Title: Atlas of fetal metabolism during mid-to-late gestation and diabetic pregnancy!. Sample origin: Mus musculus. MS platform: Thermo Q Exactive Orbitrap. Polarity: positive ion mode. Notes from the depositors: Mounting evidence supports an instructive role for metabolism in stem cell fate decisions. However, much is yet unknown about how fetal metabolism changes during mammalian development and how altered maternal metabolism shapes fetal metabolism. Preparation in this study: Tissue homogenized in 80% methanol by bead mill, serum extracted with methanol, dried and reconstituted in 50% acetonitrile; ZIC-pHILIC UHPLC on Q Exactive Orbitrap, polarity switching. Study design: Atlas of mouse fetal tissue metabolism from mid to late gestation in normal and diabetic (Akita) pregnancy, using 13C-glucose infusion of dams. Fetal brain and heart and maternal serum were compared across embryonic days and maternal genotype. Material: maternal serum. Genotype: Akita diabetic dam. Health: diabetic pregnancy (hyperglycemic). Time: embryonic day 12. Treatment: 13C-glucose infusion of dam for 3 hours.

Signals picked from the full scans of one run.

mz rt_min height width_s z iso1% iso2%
294.170 10.68 2.6e4 22 - - -
269.976 10.68 2.2e4 38 - - -
279.100 10.68 1.9e4 28 - - -
170.117 10.68 1.5e4 111 - - -
607.169 10.73 2.4e5 67 1 20 8
315.229 10.73 9.2e4 25 - - -
78.769 10.73 3.1e4 41 - - -
90.055 10.73 2.1e4 368 - - -
144.065 10.73 2.0e4 335 - - -
923.213 10.73 1.8e4 25 - - -
130.050 10.73 1.8e4 48 - - -
151.625 10.73 1.8e4 13 - - -
244.189 10.73 1.3e4 32 - - -
293.060 10.79 5.2e4 22 - - -
483.228 10.79 3.0e4 16 - - -
315.005 10.79 3.0e4 25 - - -
354.039 10.79 1.9e4 28 - - -
902.236 10.79 1.7e4 13 - - -
199.169 10.79 1.7e4 71 - - -
244.117 10.79 1.6e4 25 - - -
315.063 10.84 7.9e4 16 - - -
315.014 10.84 7.3e4 67 - - -
717.275 10.84 5.2e4 13 - - -
133.113 10.84 3.0e4 16 - - -
357.248 10.84 2.7e4 16 - - -
318.087 10.84 2.4e4 35 - - -
673.226 10.84 1.5e4 19 - - -
292.958 10.89 3.3e5 19 - - -
509.171 10.89 5.1e4 19 - - -
133.079 10.89 3.8e4 78 - - -
177.087 10.89 3.7e4 22 - - -
133.137 10.89 3.3e4 36 - - -
163.107 10.89 2.5e4 32 - - -
114.055 10.89 2.4e4 22 - - -
815.242 10.89 1.9e4 19 - - -
304.246 10.89 1.5e4 29 - - -
174.127 10.89 1.2e4 95 - - -
115.087 10.94 2.1e5 39 - - -
629.150 10.94 1.4e5 35 1 25 -
469.191 10.94 2.8e4 19 - - -
645.123 10.94 2.5e4 35 - - -
545.135 10.94 2.1e4 19 - - -
227.211 10.94 1.3e4 58 - - -
344.184 10.99 6.3e4 22 - - -
315.093 10.99 3.6e4 10 - - -
256.262 10.99 2.1e4 359 - - -
299.304 10.99 1.8e4 19 - - -
337.060 11.05 1.3e5 26 1 10 -
172.116 11.05 6.0e4 354 - - -
404.173 11.05 4.0e4 44 - - -
529.087 11.05 2.5e4 26 - - -
353.034 11.05 2.2e4 16 - - -
134.094 11.05 1.8e4 29 - - -
435.037 11.05 1.8e4 16 - - -
359.042 11.05 1.6e4 16 - - -
133.092 11.05 1.4e4 23 - - -
347.104 11.05 1.1e4 20 - - -
453.217 11.10 2.5e4 16 - - -
429.023 11.10 1.1e4 31 - - -
218.149 11.10 1.1e4 16 - - -
492.986 11.10 7.7e3 38 - - -
160.133 11.10 7.7e3 45 - - -
253.046 11.10 7.6e3 34 - - -
189.134 11.15 1.2e5 30 - - -
155.079 11.15 7.3e4 41 1 9 -
523.996 11.15 6.8e4 23 1 11 -
288.947 11.15 1.5e4 41 - - -
545.978 11.15 1.4e4 21 - - -
190.049 11.15 1.2e4 58 - - -
287.002 11.15 7.1e3 21 - - -
194.138 11.15 5.8e3 35 - - -
161.105 11.21 2.7e4 24 - - -
177.061 11.21 1.4e4 41 - - -
183.110 11.27 1.1e5 24 - - -
308.090 11.27 4.8e4 57 - - -
372.215 11.27 3.4e4 24 1 16 -
205.092 11.27 2.9e4 28 - - -
375.136 11.27 2.5e4 21 1 27 -
281.086 11.27 2.2e4 24 - - -
162.125 11.27 2.2e4 24 - - -
281.077 11.27 1.5e4 24 - - -
205.118 11.27 1.0e4 34 - - -
177.112 11.27 8.1e3 13 - - -
236.997 11.32 1.1e5 45 1 20 10
161.149 11.32 2.6e4 28 - - -
218.026 11.32 2.0e4 45 - - -
161.072 11.32 1.9e4 35 - - -
177.075 11.32 1.1e4 38 - - -
199.084 11.32 9.7e3 28 - - -
160.053 11.32 8.9e3 38 - - -
303.068 11.32 7.5e3 17 - - -
212.135 11.32 6.6e3 21 - - -
160.068 11.32 6.2e3 32 - - -
202.106 11.32 4.6e3 21 - - -
189.122 11.32 4.5e3 21 - - -
230.989 11.38 4.0e4 48 - - -
252.971 11.38 1.5e4 52 - - -
212.125 11.38 1.3e4 28 - - -
334.973 11.38 1.2e4 38 - - -
177.039 11.38 1.2e4 35 - - -
